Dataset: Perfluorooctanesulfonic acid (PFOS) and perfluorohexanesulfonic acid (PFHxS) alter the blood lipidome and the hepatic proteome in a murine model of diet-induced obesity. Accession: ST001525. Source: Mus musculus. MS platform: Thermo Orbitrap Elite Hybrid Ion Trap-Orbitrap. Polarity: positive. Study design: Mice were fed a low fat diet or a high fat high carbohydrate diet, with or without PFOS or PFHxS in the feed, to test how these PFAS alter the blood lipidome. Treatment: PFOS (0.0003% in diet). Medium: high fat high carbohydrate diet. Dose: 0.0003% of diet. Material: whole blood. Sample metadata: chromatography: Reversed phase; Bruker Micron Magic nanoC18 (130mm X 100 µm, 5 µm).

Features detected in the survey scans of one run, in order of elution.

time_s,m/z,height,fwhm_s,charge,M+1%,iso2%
179,463.146,4.3e3,26,-,-,-
179,872.180,4.0e3,22,-,-,-
179,873.177,3.7e3,22,-,-,-
179,1295.363,3.5e3,13,1,118,77
179,776.231,3.2e3,17,1,78,-
179,892.272,3.1e3,40,-,-,-
179,1001.286,3.1e3,13,-,-,-
179,527.068,3.1e3,22,-,-,-
179,464.143,2.9e3,22,-,-,-
179,893.273,2.9e3,29,1,65,-
179,1227.299,1.9e3,21,-,-,-
179,418.033,1.3e3,46,-,-,-
179,760.200,1.3e3,13,-,-,-
179,631.113,1.1e3,22,-,-,-
184,491.052,2.7e3,272,1,26,-
184,418.996,2.0e3,50,-,-,-
187,507.101,1.4e3,36,-,-,-
192,1112.289,1.7e4,26,1,87,60
192,818.211,1.5e4,38,-,-,-
192,593.158,1.5e4,52,1,47,29
192,1111.288,1.5e4,38,-,-,-
192,577.126,1.4e4,45,1,38,29
192,741.195,1.2e4,34,1,61,37
192,1185.307,1.1e4,32,1,111,-
192,889.232,1.1e4,38,1,77,63
192,1259.326,8.8e3,30,1,117,-
192,799.183,7.6e3,42,1,63,47
192,667.176,6.4e3,30,1,58,34
192,1189.305,5.9e3,24,1,44,-
192,447.100,4.1e3,45,-,-,-
192,651.145,3.4e3,34,1,47,-
192,1334.345,2.8e3,26,1,98,-
192,521.118,2.2e3,42,-,-,-
192,1022.239,2.2e3,20,-,-,-
192,1114.328,2.0e3,31,-,-,-
192,533.191,1.1e3,20,-,-,-
192,1024.238,1.1e3,34,1,53,-
192,874.202,1.0e3,14,-,-,-
192,374.080,9.5e2,30,-,-,-
196,725.164,2.7e3,32,1,73,-
